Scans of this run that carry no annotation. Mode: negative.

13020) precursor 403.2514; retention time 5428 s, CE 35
151.0069	10
216.9287	14
232.2330	12
339.3009	52
357.3203	100
359.1900	34
367.2115	9
385.2516	93
386.8185	16
387.4547	99

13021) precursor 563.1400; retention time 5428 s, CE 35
269.1326	100
431.1296	31
443.2131	8
545.0206	7

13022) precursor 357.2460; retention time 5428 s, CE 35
201.1429	4
243.0829	6
257.1051	6
285.1628	9
297.2091	4
299.2384	6
311.3164	6
313.2168	4
323.3225	7
339.4044	100

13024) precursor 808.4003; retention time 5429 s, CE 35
308.1845	88
604.3708	24
692.3754	36
728.1688	23
761.5004	18
762.5610	27
763.6571	20
764.5489	100
789.6903	74
790.5908	61

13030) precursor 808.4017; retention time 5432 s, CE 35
535.8478	26
584.6291	38
728.5632	22
736.7356	17
754.2183	20
761.4971	38
762.5097	31
764.5457	100
789.8277	35
790.7875	19

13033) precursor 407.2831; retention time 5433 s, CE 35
343.3976	8
389.3199	100

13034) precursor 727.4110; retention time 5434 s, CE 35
397.2144	10
399.0015	8
467.3680	21
523.6245	16
669.6819	12
677.4161	10
680.5795	9
681.2961	100
709.3450	33
719.0998	10

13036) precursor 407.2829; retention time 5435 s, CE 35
343.3094	7
389.3555	100

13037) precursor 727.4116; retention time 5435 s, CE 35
397.4100	13
447.6845	11
469.4030	11
551.5111	11
639.5342	15
643.2716	24
671.5583	10
681.1877	100
691.1155	11
708.9337	16

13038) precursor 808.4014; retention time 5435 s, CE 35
272.1258	49
308.2865	51
351.4179	23
524.5117	35
646.4396	28
728.3886	100
761.5923	99
762.6197	48
764.4199	68
790.2856	28

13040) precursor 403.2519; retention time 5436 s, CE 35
149.1416	8
174.1234	8
207.0261	14
317.2718	19
339.3807	48
357.2937	74
359.2900	18
360.8774	11
376.1239	11
385.2461	100

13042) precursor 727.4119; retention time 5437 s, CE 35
321.2971	3
397.3618	5
448.9702	4
594.1924	4
653.8508	9
681.2599	100
683.6845	5
691.4421	4
708.6789	6
709.6329	9

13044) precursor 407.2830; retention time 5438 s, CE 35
343.2503	7
389.3485	100

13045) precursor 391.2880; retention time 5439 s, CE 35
337.3658	5
345.1987	100
347.3731	5
373.3271	43
374.4449	6

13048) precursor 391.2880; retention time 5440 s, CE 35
327.2778	15
337.1967	8
345.2297	100
347.2785	8
373.3130	39
374.2468	5
375.4103	9

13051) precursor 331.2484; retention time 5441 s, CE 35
210.1045	3
235.2268	4
253.2239	9
257.3149	6
269.3042	11
285.0412	41
287.1874	4
295.1664	15
313.3228	100
316.1967	4

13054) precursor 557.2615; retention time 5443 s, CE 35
277.0135	5
279.1900	100
511.2090	4
521.3224	17
534.2812	6
538.7737	6

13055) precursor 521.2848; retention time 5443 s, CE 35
217.1619	9
279.2101	100
434.3923	11
467.3162	28
476.9118	11
485.1738	13
502.5266	24
503.4113	36
504.4363	12
505.5662	11

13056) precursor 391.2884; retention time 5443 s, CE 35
316.9059	6
327.3660	18
337.2261	5
345.2008	100
347.2192	8
363.4010	4
373.3372	70
374.2990	11
375.3995	6

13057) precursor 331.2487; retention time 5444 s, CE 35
243.0307	5
251.1799	9
259.0727	6
268.1041	5
285.0332	47
287.1899	8
288.0556	4
290.0869	6
313.3514	100
314.2229	7

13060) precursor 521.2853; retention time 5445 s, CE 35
279.2049	100
388.7457	18
465.3145	23
467.4424	32
476.8987	20
485.3239	9
502.5721	24
503.5847	62
504.7051	12
512.1501	7

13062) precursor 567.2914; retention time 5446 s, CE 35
271.0327	18
439.1995	17
485.3739	18
511.0582	17
521.3122	23
523.3571	44
529.6000	51
532.1595	28
549.4073	100
550.1274	21

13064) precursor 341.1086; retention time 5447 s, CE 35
112.9449	15
119.0518	7
160.8941	15
178.9699	39
279.1664	21
297.1159	20
305.1762	6
323.2141	100
324.2963	9
325.2387	29

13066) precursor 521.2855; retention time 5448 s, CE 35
259.3258	11
278.0131	12
279.1473	100
467.4041	46
476.3779	14
487.0610	10
492.4232	8
503.4806	40
504.3965	15
505.7134	16

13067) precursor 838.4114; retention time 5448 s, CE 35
410.2622	28
620.9706	14
719.2245	19
756.1297	14
791.4821	100
792.7056	100
793.9927	12
819.4678	22
820.2885	38
823.0342	11

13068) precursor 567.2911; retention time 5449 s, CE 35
219.0958	12
285.8841	22
383.2235	27
419.1247	12
521.4930	35
523.4660	35
531.2445	19
539.4896	26
549.5118	100
550.4581	21

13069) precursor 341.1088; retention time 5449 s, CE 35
112.9849	6
119.0811	6
143.0786	13
160.9057	6
179.0162	52
297.3306	10
305.1896	7
322.3229	11
323.3244	100
325.2713	31

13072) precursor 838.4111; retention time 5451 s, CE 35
494.3327	17
506.3452	35
508.1434	44
642.5677	20
683.4828	26
739.3936	24
789.7819	38
791.6987	100
794.6051	45
820.1771	34

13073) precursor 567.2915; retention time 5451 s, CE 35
293.2691	17
409.8154	23
454.9486	23
476.3098	35
495.5311	25
523.2226	50
535.3836	36
549.3967	100
550.5565	44
559.2443	32

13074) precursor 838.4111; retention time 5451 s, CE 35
486.3394	59
567.1600	41
568.0991	59
609.2519	23
633.6728	52
669.6948	47
755.2802	56
792.6211	61
794.0413	100
821.8694	43

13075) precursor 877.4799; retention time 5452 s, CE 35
379.2901	38
556.4699	14
607.1851	32
794.9572	14
812.8314	16
831.2098	100
833.3137	18
840.8818	53
857.7037	18
859.3923	92

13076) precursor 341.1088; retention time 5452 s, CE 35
100.9786	11
118.9104	14
143.0321	16
161.0079	14
178.9608	65
257.1356	13
297.2180	53
322.1358	13
323.2796	100
325.3176	34

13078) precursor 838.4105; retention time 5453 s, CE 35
613.4215	23
657.5808	45
698.6858	22
728.6605	23
765.6661	22
773.2965	26
791.7914	92
792.7886	100
794.3209	19
821.3462	19

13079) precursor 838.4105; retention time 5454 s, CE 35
392.2189	47
396.2889	22
508.4804	29
588.2158	25
776.3062	29
792.5369	100
793.6360	43
795.2516	51
802.5595	42
821.6780	39

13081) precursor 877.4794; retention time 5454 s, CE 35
461.3936	18
511.6808	28
529.4469	19
546.1878	31
618.5474	23
663.0950	60
812.9233	100
830.9307	38
858.6583	41
859.6230	29

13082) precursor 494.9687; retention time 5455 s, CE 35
255.3064	16
431.1312	100
458.3503	3
476.4947	3
477.4455	3

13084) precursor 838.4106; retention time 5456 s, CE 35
562.3501	62
584.8806	100
695.7988	85
734.8108	81
755.0089	68
777.5078	79
792.6236	63
793.5308	96
802.4785	80
807.1640	95

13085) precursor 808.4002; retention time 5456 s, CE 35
436.2052	16
584.5522	17
635.5410	25
666.6224	19
692.4319	19
728.5809	18
761.8994	29
764.5316	100
772.2148	26
790.1816	70

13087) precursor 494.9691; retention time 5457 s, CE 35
255.2682	14
256.3224	4
431.1263	100
477.3415	3

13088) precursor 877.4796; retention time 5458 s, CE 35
317.9586	22
399.2456	22
642.5164	100
812.6430	50
813.2863	74
821.5974	24
828.3429	43
831.6286	49
833.3798	71
859.3806	46

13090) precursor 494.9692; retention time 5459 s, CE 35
256.1604	3
431.1140	100

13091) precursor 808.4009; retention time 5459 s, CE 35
579.9742	17
670.5395	17
692.4011	20
728.4342	37
746.4174	25
754.2853	55
762.1351	48
763.1110	42
764.2364	94
790.5302	100

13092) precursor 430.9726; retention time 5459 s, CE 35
153.1325	21
169.0524	94
231.0962	17
269.2751	51
281.0860	100
386.3042	19
400.3922	27
402.0855	16
412.2153	73
413.2947	78

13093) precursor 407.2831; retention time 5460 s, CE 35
389.3499	100

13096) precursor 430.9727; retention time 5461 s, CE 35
168.9812	50
269.0174	11
281.0810	100
384.2454	11
385.3094	13
386.2688	16
399.9231	11
412.4945	38
413.3854	26
414.1105	12

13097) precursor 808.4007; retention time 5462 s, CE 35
308.1932	47
646.5244	36
654.0476	23
728.4470	82
754.1859	31
761.4960	18
762.8253	36
764.3516	100
790.3705	73
802.8338	30

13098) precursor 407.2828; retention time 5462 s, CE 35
343.3415	7
389.3406	100

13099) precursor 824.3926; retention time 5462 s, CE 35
534.5493	12
644.1274	7
708.2751	11
726.5654	45
744.3472	85
745.3747	10
762.1851	18
780.3405	100
805.8087	12
806.5889	35

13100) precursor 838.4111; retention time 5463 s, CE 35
309.2955	59
607.2105	43
696.4668	71
763.7075	47
778.6136	60
786.7862	49
793.7360	59
803.6502	76
821.2782	44
822.2902	100

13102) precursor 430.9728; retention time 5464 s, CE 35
152.8930	12
168.9820	73
241.0681	11
280.9984	100
356.3140	14
368.3316	11
401.3604	12
411.1145	14
412.2657	55
413.3517	19

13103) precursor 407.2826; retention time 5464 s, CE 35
343.3672	10
389.3456	100

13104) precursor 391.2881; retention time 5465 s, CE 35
327.2574	22
337.2914	6
345.1886	100
355.0920	4
373.2382	43
374.1587	13
375.4199	13

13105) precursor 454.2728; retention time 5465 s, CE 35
407.3437	15
408.3812	100
410.3558	4
436.1848	5

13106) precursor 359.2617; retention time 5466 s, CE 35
341.3886	100

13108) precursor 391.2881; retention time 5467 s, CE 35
151.0756	4
345.1879	100
347.0639	10
363.3847	4
373.3026	39
374.2338	6
375.3488	11

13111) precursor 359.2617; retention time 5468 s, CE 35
341.3039	100
343.2607	4

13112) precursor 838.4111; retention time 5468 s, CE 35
494.4741	31
576.5070	40
654.4419	37
711.6913	33
793.8981	59
796.3215	100
804.7448	53
817.9955	28
821.3312	38
823.1879	22

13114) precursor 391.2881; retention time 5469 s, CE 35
316.8870	3
327.3405	20
337.1848	11
345.2367	100
373.3958	40
374.2787	6
375.2783	4
385.1604	3

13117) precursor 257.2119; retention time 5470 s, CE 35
117.0787	13
173.1244	32
185.1981	10
195.0279	40
211.2374	72
213.2063	70
226.9715	9
229.2611	11
239.1887	100
241.2119	59

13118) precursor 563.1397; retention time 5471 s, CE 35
269.0723	100
311.0942	4
431.2132	17
442.9908	3

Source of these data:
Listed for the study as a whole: Petroselinum crispum, blank sample
Mass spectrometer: LTQ-FT (Thermo Fisher Scientific)
Sample: treatment: cultivation shelf grown, 34S labeled; cultivar: Paramount; tissue: root; organism: Petroselinum crispum
Title: LC-MS analysis of parsley
